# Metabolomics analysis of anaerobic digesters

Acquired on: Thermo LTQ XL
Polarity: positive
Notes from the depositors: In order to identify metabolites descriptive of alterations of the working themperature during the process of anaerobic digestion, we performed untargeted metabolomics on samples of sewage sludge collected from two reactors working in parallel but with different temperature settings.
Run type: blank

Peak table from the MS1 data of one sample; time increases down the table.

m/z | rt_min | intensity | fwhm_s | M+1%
402.047 | 9.83 | 6.1e3 | 6 | -
327.069 | 9.83 | 5.8e3 | 11 | -
165.109 | 9.84 | 1.3e5 | 25 | 5
180.987 | 9.84 | 1.1e4 | 12 | -
194.642 | 9.84 | 9.2e3 | 19 | -
270.094 | 9.84 | 7.0e3 | 11 | -
176.139 | 9.87 | 2.8e5 | 17 | 5
123.091 | 9.87 | 2.1e5 | 5 | -
74.096 | 9.87 | 1.5e5 | 71 | -
67.029 | 9.87 | 7.8e3 | 9 | -
277.104 | 9.87 | 7.5e3 | 11 | -
60.349 | 9.87 | 7.2e3 | 10 | -
309.098 | 9.89 | 3.2e4 | 24 | -
256.973 | 9.89 | 2.4e4 | 86 | -
345.170 | 9.89 | 1.7e4 | 23 | -
326.067 | 9.90 | 4.8e4 | 30 | -
391.284 | 9.90 | 1.0e4 | 48 | -
104.107 | 9.92 | 1.8e4 | 19 | -
324.060 | 9.92 | 1.1e4 | 14 | -
146.099 | 9.92 | 1.1e4 | 17 | -
237.978 | 9.92 | 8.3e3 | 16 | -
207.159 | 9.93 | 9.0e3 | 40 | -
242.087 | 9.95 | 1.5e4 | 38 | -
398.002 | 9.95 | 1.4e4 | 19 | -
158.985 | 9.95 | 7.6e3 | 25 | -
234.917 | 9.95 | 7.3e3 | 11 | -
450.219 | 9.95 | 6.3e3 | 6 | -
268.097 | 9.96 | 4.3e4 | 8 | 23
146.093 | 9.97 | 1.6e4 | 10 | -
200.026 | 9.97 | 9.3e3 | 5 | -
436.253 | 9.97 | 7.3e3 | 10 | -
123.091 | 9.99 | 2.5e5 | 13 | -
326.067 | 9.99 | 5.0e4 | 17 | -
286.107 | 9.99 | 4.4e4 | 13 | -
303.067 | 9.99 | 3.6e4 | 8 | -
60.064 | 9.99 | 1.8e4 | 5 | -
320.094 | 10.02 | 1.7e4 | 9 | -
286.127 | 10.02 | 1.6e4 | 24 | -
435.252 | 10.02 | 1.6e4 | 11 | -
166.112 | 10.02 | 1.5e4 | 7 | -
164.140 | 10.02 | 8.2e3 | 9 | -
98.975 | 10.02 | 8.2e3 | 7 | -
60.057 | 10.02 | 5.6e3 | 8 | -
59.062 | 10.02 | 5.2e3 | 8 | -
268.103 | 10.03 | 3.2e4 | 20 | -
122.964 | 10.03 | 1.3e4 | 35 | -
286.120 | 10.05 | 4.5e4 | 16 | -
281.189 | 10.05 | 2.9e4 | 30 | -
164.116 | 10.05 | 1.5e4 | 21 | -
286.097 | 10.05 | 1.3e4 | 8 | -
83.060 | 10.05 | 1.1e4 | 10 | -
286.130 | 10.05 | 1.1e4 | 12 | -
594.202 | 10.05 | 1.0e4 | 18 | -
200.018 | 10.05 | 1.0e4 | 6 | -
124.087 | 10.05 | 5.9e3 | 6 | -
60.349 | 10.05 | 5.9e3 | 6 | -
263.178 | 10.06 | 2.8e4 | 26 | -
151.096 | 10.06 | 9.9e3 | 30 | -
158.985 | 10.06 | 8.7e3 | 14 | -
182.031 | 10.08 | 9.2e3 | 12 | -
180.987 | 10.09 | 1.2e4 | 5 | -
166.113 | 10.09 | 8.2e3 | 13 | -
81.987 | 10.11 | 4.3e4 | 21 | -
114.091 | 10.11 | 1.5e4 | 51 | -
156.042 | 10.11 | 1.2e4 | 32 | -
266.157 | 10.12 | 1.3e4 | 21 | -
466.623 | 10.14 | 1.2e4 | 9 | -
139.988 | 10.14 | 5.9e3 | 14 | -
104.992 | 10.15 | 7.3e4 | 74 | -
571.219 | 10.15 | 1.1e4 | 31 | -
311.095 | 10.15 | 8.9e3 | 15 | -
286.127 | 10.17 | 1.4e4 | 21 | -
98.918 | 10.17 | 1.2e4 | 10 | -
384.025 | 10.17 | 6.9e3 | 11 | -
325.073 | 10.20 | 8.1e4 | 38 | -
326.066 | 10.20 | 5.5e4 | 8 | -
435.250 | 10.20 | 1.9e4 | 11 | -
324.077 | 10.20 | 1.3e4 | 28 | -
305.087 | 10.20 | 1.1e4 | 64 | -
286.136 | 10.20 | 9.7e3 | 18 | -
217.104 | 10.20 | 7.9e3 | 8 | -
131.162 | 10.20 | 7.2e3 | 12 | -
611.173 | 10.20 | 6.8e3 | 10 | -
165.109 | 10.21 | 1.6e5 | 25 | 7
158.012 | 10.21 | 3.4e4 | 80 | -
268.103 | 10.21 | 2.6e4 | 9 | -
96.922 | 10.21 | 1.3e4 | 9 | -
164.140 | 10.21 | 9.9e3 | 20 | -
268.098 | 10.23 | 2.8e4 | 9 | -
60.349 | 10.23 | 5.8e3 | 9 | -
123.091 | 10.24 | 2.0e5 | 6 | -
98.975 | 10.24 | 1.2e4 | 12 | -
60.057 | 10.24 | 1.1e4 | 8 | -
286.044 | 10.24 | 9.1e3 | 24 | -
164.106 | 10.26 | 5.0e4 | 14 | -
338.967 | 10.26 | 1.6e4 | 41 | -
288.117 | 10.27 | 3.5e4 | 21 | -
222.152 | 10.27 | 1.5e4 | 19 | -
324.062 | 10.27 | 1.4e4 | 7 | -
204.015 | 10.27 | 1.4e4 | 24 | -
